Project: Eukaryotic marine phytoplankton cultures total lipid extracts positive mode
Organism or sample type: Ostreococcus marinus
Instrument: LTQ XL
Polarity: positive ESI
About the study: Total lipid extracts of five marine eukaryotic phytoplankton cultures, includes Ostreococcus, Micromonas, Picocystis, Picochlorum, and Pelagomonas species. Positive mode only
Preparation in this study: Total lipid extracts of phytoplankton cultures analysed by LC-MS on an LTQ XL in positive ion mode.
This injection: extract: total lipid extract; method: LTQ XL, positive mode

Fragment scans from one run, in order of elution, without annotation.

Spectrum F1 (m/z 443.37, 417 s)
132.8542 3
152.1018 3
209.7859 5
217.1954 2
226.8491 2
261.3046 5
262.9546 2
271.2218 2
288.9444 2
315.0670 17
316.2078 49
318.1665 2
341.0536 2
355.3135 3
382.3235 2
383.0228 2
399.7537 4
400.8718 2
424.3890 5
425.3328 3
426.0964 3
443.3672 100

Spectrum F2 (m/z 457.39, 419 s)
171.1989 11
205.1062 7
243.1104 8
245.9825 6
261.2788 12
276.0503 16
277.3077 5
307.1912 5
315.1057 46
316.2020 36
367.0476 7
389.3112 5
398.1301 13
410.6514 7
411.4687 7
413.3780 29
424.1877 7
425.4469 8
438.6733 6
439.2984 13
441.1194 100
443.6812 4

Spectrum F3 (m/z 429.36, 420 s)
142.9228 2
159.0895 1
165.1685 4
197.0832 1
214.8729 4
222.0593 2
260.9916 5
291.1912 1
326.3212 1
341.0208 9
342.2325 1
347.2617 1
371.1817 18
372.1678 5
384.1276 1
385.2120 1
386.1888 2
396.7289 2
410.2487 7
411.1471 10
412.2148 3
429.3537 100

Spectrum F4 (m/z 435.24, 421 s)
125.0847 3
133.0094 39
151.0458 4
177.0097 16
195.0747 8
221.1506 4
239.0403 100
285.1713 26
329.0689 20
347.3508 6
391.2037 9

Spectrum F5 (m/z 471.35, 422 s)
198.7867 5
260.9889 7
262.0184 19
263.8297 5
270.2353 21
298.3194 5
299.1571 6
315.1758 7
331.4000 10
343.0136 14
368.2958 23
372.0562 32
412.3700 4
426.4113 7
427.3291 21
428.2801 10
439.3238 32
441.1745 8
442.4796 23
443.3409 15
453.3239 68
455.2359 100

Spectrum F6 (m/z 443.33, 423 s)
157.9733 5
165.0412 12
241.2370 5
253.0929 4
261.0828 28
264.1762 8
278.2267 4
308.0093 7
309.2822 4
315.1615 29
316.2399 100
317.3794 16
373.2581 4
385.1741 6
398.2610 4
399.3024 19
401.3520 8
407.2428 9
411.2843 7
424.4405 11
425.3137 11
428.2535 6

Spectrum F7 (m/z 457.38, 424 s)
156.1091 4
165.0369 5
227.1005 5
229.9616 3
261.0114 19
315.2763 6
317.2452 7
331.1574 5
345.3707 4
371.1508 5
385.1209 3
400.1555 7
401.3330 5
410.4005 8
413.0601 10
413.9525 8
430.3986 7
438.3043 8
439.2682 16
441.1628 100
443.2411 9
455.3204 3

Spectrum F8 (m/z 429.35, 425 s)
157.1799 9
215.0917 9
228.9811 21
285.1403 18
340.4116 16
341.1007 80
342.3453 13
344.0657 23
347.1684 12
357.4222 11
371.1255 100
372.2680 53
373.0465 15
378.2296 13
385.1836 46
386.2650 25
387.4615 18
393.0699 51
397.0872 25
401.2643 11
411.3899 92
414.3925 20

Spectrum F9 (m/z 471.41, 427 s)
214.0547 12
231.0500 7
243.1707 13
261.2740 18
271.2977 6
290.1803 10
295.3633 5
322.0143 8
378.3352 11
399.4312 6
402.3123 9
412.0316 5
413.1737 12
427.4001 13
439.4993 6
440.4172 12
441.2490 11
442.1197 7
443.0180 34
455.3994 100
456.3605 5
463.6890 22

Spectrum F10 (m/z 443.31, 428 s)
132.9605 11
146.8686 4
209.9105 7
227.2041 9
228.1403 4
252.8389 4
261.2192 20
315.1180 46
316.1934 100
317.0503 22
332.2416 6
340.3725 10
351.1669 7
383.9272 5
398.1599 8
399.2307 28
408.1859 4
411.1487 4
414.1892 4
415.3333 6
425.3410 15
426.8430 6

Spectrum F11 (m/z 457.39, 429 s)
217.1541 3
234.2556 6
243.0498 4
303.9786 3
307.2249 4
311.2773 3
315.0214 11
316.2073 3
320.2670 2
326.2453 2
334.9818 2
380.4328 4
397.2395 4
399.2959 2
412.3548 3
430.1416 3
438.3607 2
439.2355 24
440.0887 8
441.2585 100
442.0405 3
443.1975 2

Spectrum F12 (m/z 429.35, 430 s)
175.1080 14
261.1133 42
262.2430 13
315.1440 16
328.2831 21
334.2910 25
341.0781 45
342.0848 31
346.3313 17
371.1754 100
372.2903 64
386.1561 25
393.1106 24
395.9743 48
398.0977 15
400.1643 13
410.4483 20
411.2076 90
412.3344 13
413.1492 22
413.9909 17
419.4356 13

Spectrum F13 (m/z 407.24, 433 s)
132.9837 57
151.0895 5
168.8947 2
177.0293 15
195.0999 6
221.0692 9
239.0633 100
257.1114 20
301.1272 25
319.1320 6
363.2815 12

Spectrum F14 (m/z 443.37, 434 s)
166.1422 3
209.1607 4
250.2156 4
261.0769 10
263.1449 2
271.1953 4
283.0762 3
292.2268 10
315.1514 51
316.2352 100
317.0101 5
318.0690 7
336.1053 3
339.1610 4
359.1042 3
385.1744 2
397.3290 7
399.2616 4
407.3044 2
424.2828 3
425.0902 10
427.3103 3

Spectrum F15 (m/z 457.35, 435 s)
261.1782 7
315.2412 11
316.1027 4
317.0585 4
329.2401 5
374.0808 3
376.2979 2
399.1041 6
413.2939 3
414.1921 2
428.9969 3
439.3490 8
441.1554 100

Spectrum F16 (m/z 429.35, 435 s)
149.9632 12
157.0165 17
160.0453 16
185.0533 12
197.9797 16
212.9732 10
214.8959 25
231.0729 13
261.1920 74
289.3406 11
315.1830 11
340.9332 58
342.0403 50
358.8879 20
371.2375 100
372.2404 11
385.3660 22
393.0418 13
395.8900 26
411.4146 78
413.0981 35
414.3305 11

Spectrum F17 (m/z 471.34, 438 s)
177.9592 7
260.9340 21
280.2327 7
288.2915 8
296.9539 7
299.3240 8
305.0906 7
350.3713 7
381.9529 7
396.1832 8
398.3235 5
406.9786 6
420.0497 6
427.9093 6
439.2380 30
440.9486 7
442.2809 11
443.1547 13
453.1632 36
454.7316 37
455.4395 39
471.3408 100

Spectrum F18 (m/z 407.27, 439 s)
133.0654 43
150.9932 4
177.0711 17
195.0336 7
213.0399 7
220.9853 7
239.0644 100
257.1523 26
301.0871 26
319.1620 6
363.2928 11

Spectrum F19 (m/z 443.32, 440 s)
133.0033 6
165.9072 7
170.2037 6
210.0197 3
249.2251 3
261.0685 5
263.2847 4
315.1746 60
316.1299 100
317.1951 14
336.2025 6
349.9806 3
383.1321 5
384.1962 3
385.3923 10
389.4435 3
396.2760 2
397.3073 4
398.1920 4
399.9856 3
424.4192 6
425.3012 7

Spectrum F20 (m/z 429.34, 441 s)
213.0893 16
215.1342 77
226.9968 8
235.2265 9
261.0238 14
281.1761 18
307.2562 7
309.2436 9
316.0661 8
341.0313 100
342.0559 21
357.1549 12
358.4429 12
359.8700 14
369.2930 9
371.3897 51
372.4185 21
385.2719 25
393.2737 22
397.2077 48
411.1399 61
411.9396 12

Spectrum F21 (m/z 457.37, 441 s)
229.0649 4
261.1999 3
270.2795 2
315.1055 6
316.0721 3
373.3959 3
397.3730 3
439.2335 12
440.0614 2
441.2685 100
442.9426 2

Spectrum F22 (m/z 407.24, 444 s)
132.9754 45
151.0597 5
176.9536 20
195.0649 4
221.1021 8
239.1100 100
257.1760 25
301.1403 20
319.1494 5
363.2556 7

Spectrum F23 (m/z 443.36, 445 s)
132.8869 5
209.8723 4
292.3101 6
305.1767 4
315.1813 43
316.2139 100
317.2169 5
336.1569 3
351.4202 6
355.3775 3
362.2842 4
372.3567 3
382.3177 7
385.2693 5
391.0704 4
397.2127 13
398.3123 4
407.3418 5
424.4651 3
425.3699 12
426.2706 5
427.3891 7

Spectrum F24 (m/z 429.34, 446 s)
122.9885 7
165.1956 6
176.9717 6
197.9927 7
215.1450 26
283.2494 11
315.1735 9
341.0584 95
342.0501 30
345.0134 8
352.1692 6
366.6926 6
371.1786 36
373.2176 8
383.1230 7
384.0734 8
386.1322 26
392.9921 21
394.1915 6
410.4529 46
411.2918 100
412.3570 11

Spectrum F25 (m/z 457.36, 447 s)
315.2343 3
316.2384 9
401.2803 2
439.2138 3
441.1345 100
441.8667 2

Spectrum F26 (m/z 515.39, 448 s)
211.1379 13
298.2567 23
334.2106 18
341.1689 14
345.0676 18
367.1301 47
391.3070 24
428.2232 28
442.2271 22
446.3893 13
455.2667 70
456.1272 21
457.3271 100
460.3520 45
470.1879 59
471.2137 37
479.2395 19
480.1620 16
483.1341 55
484.1905 28
497.6768 36
498.5293 34

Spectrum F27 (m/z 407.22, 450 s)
132.9735 56
151.0232 7
177.0522 17
195.0694 3
212.8035 5
221.0745 6
239.0648 100
257.1444 25
301.0424 25
319.2048 6
363.0613 8

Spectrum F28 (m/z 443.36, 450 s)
132.9387 4
164.9441 3
173.8819 3
209.1953 7
210.0953 3
270.1625 4
315.1099 66
316.1078 100
317.1663 15
335.1920 5
355.2499 3
357.1400 3
383.2304 5
385.2329 5
396.3172 9
397.2901 28
398.0891 3
407.2437 6
411.4044 4
424.2817 4
425.4566 11
427.2571 24

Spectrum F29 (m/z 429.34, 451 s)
215.2723 46
221.1213 26
236.9797 12
267.1753 21
269.3183 13
293.2091 11
301.2058 22
315.1679 15
316.2315 15
341.0321 91
342.0889 14
344.8116 10
371.4312 100
372.2509 31
385.1379 20
387.2900 22
393.2351 33
396.1339 22
397.1565 22
410.2756 25
411.1092 36
412.2260 23

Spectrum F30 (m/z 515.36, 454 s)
305.1505 40
317.2156 25
319.1503 22
331.3176 20
389.4624 22
399.2647 29
401.2166 23
432.3597 19
453.2352 27
455.3486 100
456.3566 54
457.4596 62
459.3347 31
460.2596 65
464.3949 31
471.3988 50
479.6553 63
483.3847 44
484.3477 72
488.1523 39
496.3303 19
497.4964 62

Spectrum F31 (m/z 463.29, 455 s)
171.0420 2
198.9695 15
200.1356 2
215.0072 10
219.1901 4
243.1249 5
244.2587 19
337.2089 100
338.2419 16
377.1498 26
378.1491 4
391.3134 3

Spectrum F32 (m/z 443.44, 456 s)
133.0676 13
164.9216 2
166.0597 3
209.8989 3
292.2399 4
300.2513 2
315.1738 60
316.2029 100
317.2277 12
326.0898 3
336.0769 5
382.2665 3
383.3595 3
384.4135 4
397.2008 15
398.2736 3
399.4566 4
408.2100 3
410.0821 5
412.0852 3
425.2753 2
427.3063 26

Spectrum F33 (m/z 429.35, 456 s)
133.0755 9
213.1421 9
215.1584 21
219.1232 10
237.0753 9
261.1711 17
293.1948 10
298.3395 11
316.1010 13
341.0314 74
342.1783 31
359.3452 29
369.3069 12
371.0788 41
385.2497 31
393.1251 45
396.1223 9
397.1089 23
398.2682 11
401.3377 20
411.0732 100
412.1482 18

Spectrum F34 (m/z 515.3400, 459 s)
147.0836 8
282.0947 8
287.1138 12
305.2374 35
346.1813 9
348.2167 12
355.2098 9
417.4733 7
428.2817 18
455.2603 100
456.5288 34
457.2540 28
460.1302 46
470.2402 15
477.8128 10
479.1624 89
480.2875 18
483.2869 21
484.2682 30
497.1432 50
499.3145 56
501.2879 11

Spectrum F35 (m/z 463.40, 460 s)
171.1173 4
199.0386 16
215.0342 13
219.0413 4
239.2327 3
243.0304 5
244.2549 18
245.2267 2
337.1177 100
338.1030 19
377.1375 22
378.2557 5

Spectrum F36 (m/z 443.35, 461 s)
148.1915 3
209.0717 9
210.0483 4
251.0737 3
291.2876 4
292.1833 3
293.2020 4
315.0900 45
316.0926 100
317.1611 12
383.3115 5
385.6578 5
386.3269 3
397.2523 21
398.3011 5
399.4352 3
407.1185 3
413.2482 4
425.2867 8
426.6637 7
427.3307 15
443.3531 17

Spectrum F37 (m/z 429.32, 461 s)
156.9874 12
166.2097 30
167.0992 19
170.9926 16
175.1201 14
215.1878 27
229.2505 14
243.2936 26
244.1120 26
289.2710 19
341.0947 95
342.0298 32
361.0669 14
368.9184 13
371.1678 33
384.6551 17
385.3047 34
393.0784 24
396.2581 24
410.3209 12
411.1258 100
413.1905 17

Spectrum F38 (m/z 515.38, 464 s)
228.0330 14
231.0297 12
256.2297 20
288.1387 15
298.3495 23
305.3053 15
338.2679 12
455.1452 39
456.4831 16
460.3564 38
461.3663 13
466.3518 17
470.2830 24
479.3077 100
480.1496 39
482.3440 14
483.4553 35
484.3317 24
485.4340 17
496.7467 61
497.4128 26
498.3445 19

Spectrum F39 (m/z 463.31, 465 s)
126.8619 2
155.8089 2
170.9615 2
199.0690 13
214.9945 10
216.1562 2
219.1717 2
243.0384 6
244.2797 15
337.1456 100
338.1877 14
377.1959 29
378.1977 5
391.3855 3

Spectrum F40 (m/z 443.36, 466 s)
132.8996 7
164.9263 4
227.1511 4
315.0821 44
316.1901 100
317.2575 10
353.4171 2
356.7531 2
382.3280 2
383.4227 3
385.7550 5
397.1740 21
398.2306 4
399.2159 7
414.1791 5
425.2937 8
427.2569 17
428.2915 2

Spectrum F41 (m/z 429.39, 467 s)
139.9463 12
157.0148 9
160.0898 10
165.1885 18
231.1316 13
261.2475 11
275.3219 9
281.2664 13
299.1528 8
313.0648 12
316.1469 14
331.3142 10
333.3117 9
340.9575 100
342.1500 37
359.6825 17
385.3006 62
393.0682 19
395.2378 8
410.4261 67
411.2975 78
413.2775 15

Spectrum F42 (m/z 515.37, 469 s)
188.0941 7
305.2447 30
313.0856 8
318.8405 14
339.3876 12
348.3837 7
431.2602 8
443.2936 11
453.8220 13
455.1576 55
460.3021 24
471.1509 19
479.1197 92
480.1547 100
482.2242 15
484.4363 7
486.0723 24
487.3393 12
496.2310 18
497.1419 29
498.2561 13
499.1551 17

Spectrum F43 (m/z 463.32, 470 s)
155.0582 2
171.0940 2
185.8940 4
199.0509 17
200.1161 2
215.0465 12
219.1379 3
239.0923 3
243.2119 5
244.2273 13
245.2650 2
337.1344 100
338.1104 14
377.1017 26
378.2019 5
445.2379 3
463.3150 7

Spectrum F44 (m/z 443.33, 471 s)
176.9292 5
239.0824 3
261.0290 8
291.9669 13
305.2203 3
315.1642 45
316.1855 100
317.1602 15
336.0992 3
337.2096 2
347.1467 4
359.2592 3
382.1775 4
385.4466 4
396.6628 4
397.3496 20
399.2281 7
407.3502 4
415.2539 6
424.2484 19
425.2852 15
427.2069 11

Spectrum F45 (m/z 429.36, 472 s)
145.0878 10
165.0084 12
177.2192 12
215.0145 24
216.0176 12
289.3618 11
316.2718 10
317.3758 15
341.0311 100
342.0777 18
346.2369 11
371.1642 79
372.3582 12
378.9916 14
385.1709 31
388.2611 11
393.0078 17
397.3984 17
400.2301 13
410.1144 21
411.3626 34
419.7265 20

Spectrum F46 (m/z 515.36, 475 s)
305.1213 9
357.2466 7
399.1826 6
401.0153 3
412.8878 8
414.2516 4
421.3403 3
443.3383 7
444.0105 5
455.1264 10
456.1899 5
460.2568 14
470.2248 15
471.2077 5
472.2178 8
479.2531 100
480.2207 26
484.2489 14
488.7029 4
496.7740 26
498.2504 10
499.0875 9

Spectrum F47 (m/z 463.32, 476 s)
154.9040 4
186.0541 3
199.0552 21
200.1116 2
215.0779 13
216.1226 2
219.1436 3
243.1525 3
244.2780 17
265.1329 2
337.1603 100
338.2177 18
377.2838 29
378.3329 7
391.3394 3

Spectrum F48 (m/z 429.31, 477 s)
175.2217 13
199.2063 16
233.2560 13
243.0595 10
275.0571 10
279.1843 13
283.1605 12
298.1044 23
315.2822 27
316.2474 21
340.9927 100
341.9363 14
345.2768 25
350.0790 14
364.2122 14
371.2316 90
372.1632 33
385.0750 31
396.1120 19
409.9827 27
411.3691 80
421.2329 19

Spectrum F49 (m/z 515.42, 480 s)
230.0968 5
305.2820 9
306.2880 5
319.2401 5
359.3148 5
377.2377 6
430.3343 5
449.9590 6
455.3407 28
456.2071 12
457.4870 11
458.1079 12
460.3075 12
470.1501 23
471.0570 11
479.2139 43
480.0953 67
481.5506 8
484.2267 24
496.4527 9
497.1369 9
515.4159 100

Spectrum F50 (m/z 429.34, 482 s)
164.9568 5
207.2254 5
214.9480 7
220.8850 5
235.0315 10
277.3114 10
291.8806 7
297.0021 7
315.2043 32
316.2909 15
338.4013 12
339.9102 11
341.0305 100
341.8711 15
346.3216 6
370.1446 8
371.2881 44
372.1118 9
385.1110 41
410.1796 20
411.1447 41
411.9408 5

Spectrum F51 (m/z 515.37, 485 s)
287.1927 7
304.9296 9
375.4271 7
398.2252 7
427.4973 7
454.4426 7
455.2146 30
456.8300 15
460.2574 12
464.0574 9
470.1711 8
471.4492 11
473.1686 7
479.1207 100
480.0526 42
483.4063 13
484.2569 33
486.9958 7
495.9015 9
497.1242 26
498.5544 9
499.3360 9

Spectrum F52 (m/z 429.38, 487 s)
129.1221 7
149.1401 13
189.0669 7
215.2076 11
243.0868 7
255.2704 10
280.0928 7
316.1812 23
341.0433 100
342.0426 28
355.1527 7
368.1932 11
369.2597 7
371.2883 44
372.3402 16
385.1190 77
385.9868 17
393.1791 7
396.1885 20
397.1043 16
398.2801 16
411.3625 64

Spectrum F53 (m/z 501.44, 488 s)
220.9901 6
253.1611 6
295.2775 8
329.9699 7
359.2048 34
418.1178 14
428.0387 7
439.2897 12
441.4830 29
442.2529 11
455.0621 13
457.3250 9
465.1553 6
466.2947 9
469.4741 7
473.1479 15
474.3490 7
482.1839 6
483.3310 13
484.2429 15
485.2589 100
486.1767 14

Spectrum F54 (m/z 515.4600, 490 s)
296.1356 17
305.2312 32
316.1738 18
399.1020 15
455.3986 44
456.3719 17
457.2078 32
460.0405 25
470.0089 11
471.3018 74
472.1982 19
479.2132 67
480.1200 100
483.2443 14
484.0970 32
485.1002 13
486.1942 22
488.5439 17
496.3344 40
497.2142 14
498.8106 27
499.8772 23

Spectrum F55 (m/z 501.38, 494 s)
149.0650 5
231.1836 5
243.8947 6
261.1186 6
298.7498 6
305.1444 20
307.2575 6
352.2802 5
359.2637 23
377.1527 5
441.3083 11
443.4319 6
451.5099 4
456.3346 15
468.2866 4
470.1856 7
471.4467 5
473.3907 17
482.3081 10
483.1454 14
485.2682 100
487.1090 5

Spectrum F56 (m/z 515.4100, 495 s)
287.2137 15
298.0490 13
298.8467 14
302.9795 15
305.0877 45
313.8469 13
349.4304 13
366.2229 16
429.1711 20
430.2343 14
441.4450 15
455.2311 38
456.3637 22
457.2481 16
460.2951 24
470.1948 32
471.2372 39
479.2377 37
480.2913 47
484.2245 100
487.0289 17
497.0580 17

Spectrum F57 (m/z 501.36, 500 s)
269.2320 3
279.0871 4
305.1421 27
306.2980 5
307.2447 6
327.0667 4
333.7157 5
339.2503 3
359.2544 9
373.1138 3
413.2659 5
427.2730 3
439.9843 3
441.1538 15
459.6868 6
466.1357 10
469.1182 9
470.3932 3
472.8833 17
483.2338 12
485.1832 50
501.3659 100

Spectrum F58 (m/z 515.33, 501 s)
259.2873 27
305.2549 42
355.4220 28
432.3575 22
444.9926 19
454.1183 34
455.4189 89
456.4055 34
460.1570 18
469.1687 47
470.1636 45
479.2710 54
480.0713 25
481.8286 23
484.3043 55
485.3763 35
488.1741 19
496.1836 45
497.2430 100
498.2549 44
499.1363 47
501.2108 26

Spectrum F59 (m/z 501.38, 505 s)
187.1766 6
221.8163 4
257.0280 5
294.1388 5
305.3275 27
308.3721 5
321.3246 4
359.0706 13
384.9976 7
395.0645 4
429.5236 7
440.4080 8
441.3827 20
465.3576 4
466.4921 15
469.4995 19
470.3397 7
473.2703 5
482.0174 10
483.1714 34
484.4969 27
485.3272 100

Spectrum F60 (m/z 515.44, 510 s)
298.3038 24
305.0054 18
354.3587 21
398.3963 21
427.2351 23
430.4718 20
432.3250 26
454.1292 23
455.5104 55
459.4528 25
460.2650 73
471.2174 24
472.2310 37
479.2590 92
480.3995 64
483.0574 37
484.2703 100
485.2749 20
496.2073 26
497.3788 57
498.1402 54
499.4262 52

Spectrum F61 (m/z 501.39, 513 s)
292.9208 10
294.1562 15
305.2542 12
306.0227 14
306.9662 11
320.3075 8
346.1151 9
397.2056 9
424.1071 8
441.1974 37
442.4400 14
444.2083 12
457.4069 10
465.2360 18
466.3630 9
468.3255 10
469.0803 15
482.2755 10
483.3554 13
484.6648 24
485.3166 100
486.4389 8

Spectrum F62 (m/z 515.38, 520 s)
255.2390 100
261.1155 12
305.1621 17
375.4012 15
420.8718 19
424.0835 12
429.1317 11
455.2043 28
456.3093 15
459.1493 13
460.1960 16
470.2328 44
471.4184 17
479.1852 40
480.3831 18
484.2237 13
486.1585 30
488.4358 16
496.0020 44
497.5553 50
500.3438 15
501.3076 11

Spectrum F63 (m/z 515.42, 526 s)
255.1102 100
256.1628 17
295.0529 7
352.1618 8
424.2527 11
428.1913 9
455.2245 37
456.3242 10
460.3203 11
470.2751 21
471.2698 21
472.1706 8
479.0853 9
480.5542 9
481.4640 10
483.0641 23
484.2018 37
486.1783 19
496.0212 12
496.7714 7
497.4989 13
499.2216 29
